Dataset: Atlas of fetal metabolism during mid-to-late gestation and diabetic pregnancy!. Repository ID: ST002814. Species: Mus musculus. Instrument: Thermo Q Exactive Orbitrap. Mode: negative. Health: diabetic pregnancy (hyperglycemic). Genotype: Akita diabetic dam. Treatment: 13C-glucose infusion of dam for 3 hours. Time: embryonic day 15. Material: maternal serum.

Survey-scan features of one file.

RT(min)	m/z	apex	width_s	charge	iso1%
13.73	191.0273	1.1e4	35	-	-
13.73	357.8825	1.1e4	109	-	-
13.78	336.8970	8.2e4	187	-	-
13.78	198.9075	2.5e4	28	-	-
13.78	335.9006	2.2e4	167	-	-
13.78	372.9691	1.3e4	77	-	-
13.78	388.8182	1.3e4	28	-	-
13.78	184.9430	1.1e4	21	-	-
13.85	260.8726	2.0e5	35	-	-
13.85	252.9232	4.6e4	64	-	-
13.85	182.9468	3.6e4	35	-	-
13.85	358.8361	2.5e4	35	-	-
13.85	378.8419	2.5e4	39	-	-
13.85	276.8463	1.9e4	35	-	-
13.85	380.8310	1.9e4	35	-	-
13.85	342.8635	1.6e4	28	-	-
13.85	400.8243	1.4e4	32	-	-
13.85	270.9243	1.3e4	35	-	-
13.85	540.7984	1.2e4	35	-	-
13.91	318.8566	4.9e5	35	-	-
13.91	340.8384	1.7e5	35	-	-
13.91	158.9238	1.2e5	35	-	-
13.91	118.9406	6.1e4	43	-	-
13.91	282.8545	6.1e4	35	-	-
13.91	358.8488	2.0e4	35	-	-
13.91	322.8467	2.0e4	32	-	-
13.91	471.9592	1.8e4	32	-	-
13.91	234.9125	1.7e4	53	-	-
13.91	240.8947	1.5e4	28	-	-
13.91	356.8127	1.4e4	28	-	-
13.91	280.8591	1.1e4	32	-	-
13.91	298.8282	1.1e4	25	-	-
13.91	422.8297	1.1e4	21	-	-
13.91	348.9107	1.1e4	25	-	-
13.91	360.8252	1.1e4	25	-	-
13.96	174.9455	9.6e4	133	-	-
13.96	362.8205	5.8e4	35	-	-
13.96	325.1828	2.1e4	296	-	-
13.96	551.9254	1.4e4	32	-	-
13.96	432.8967	1.3e4	179	-	-
13.96	330.8999	1.0e4	39	-	-
14.02	183.0264	7.8e4	25	-	-
14.02	388.8902	1.7e4	124	-	-
14.02	191.0480	1.6e4	130	-	-
14.02	378.7943	1.4e4	28	-	-
14.02	414.8736	1.3e4	91	-	-
14.08	384.8024	2.0e4	35	-	-
14.08	337.8971	2.0e4	162	-	-
14.08	438.8148	1.5e4	28	-	-
14.08	320.8609	1.2e4	28	-	-
14.08	113.0592	1.1e4	310	-	-
14.14	174.9164	1.8e4	197	-	-
14.14	274.9052	1.1e4	145	-	-
14.20	411.0881	2.3e4	110	-	-
14.20	94.9688	2.2e4	56	-	-
14.20	484.8776	2.2e4	92	-	-
14.20	478.7883	1.8e4	32	-	-
14.20	166.0295	1.2e4	255	-	-
14.20	297.1517	1.2e4	240	-	-
14.26	343.0620	2.1e4	117	-	-
14.32	182.9546	8.4e4	113	-	-
14.32	196.9275	2.9e4	162	-	-
14.32	307.9938	1.3e4	180	-	-
14.32	272.0877	1.3e4	190	-	-
14.32	139.0054	1.1e4	190	-	-
14.37	496.8348	1.6e4	145	-	-
14.44	232.9234	8.3e4	141	-	-
14.44	167.0561	5.7e4	369	-	-
14.44	166.0759	1.2e4	286	-	-
14.61	182.9794	3.5e4	32	-	-
14.61	95.0036	1.7e4	85	-	-
14.61	276.9426	1.2e4	166	-	-
14.67	168.0485	4.9e4	363	-	-
14.67	311.1675	2.7e4	289	-	-
14.67	236.9203	2.2e4	173	-	-
14.67	240.8886	1.8e4	180	-	-
14.67	233.9231	1.4e4	99	-	-
14.67	510.8736	1.4e4	172	-	-
14.67	518.8161	1.1e4	117	-	-
14.73	170.9954	6.3e4	278	-	-
14.73	408.8886	1.9e4	148	-	-
14.73	310.9008	1.6e4	138	-	-
14.73	209.0893	1.3e4	176	-	-
14.73	208.9334	1.2e4	120	-	-
14.79	94.9914	3.9e5	92	-	-
14.79	182.9560	8.4e4	88	-	-
14.79	266.0095	1.4e4	169	-	-
14.85	182.9375	9.3e4	53	-	-
14.85	182.9300	6.3e4	99	-	-
14.85	182.9962	3.2e4	141	-	-
14.85	184.9342	3.0e4	60	-	-
14.85	492.8605	1.5e4	127	-	-
14.85	258.9023	1.3e4	169	-	-
14.91	250.0356	9.5e4	206	-	-
14.91	430.8716	2.4e4	124	-	-
14.91	330.8583	2.0e4	96	-	-
14.91	94.9759	1.3e4	244	-	-
14.91	333.8946	1.2e4	99	-	-
14.96	194.9387	5.1e4	169	-	-
14.96	329.9231	4.6e4	131	-	-
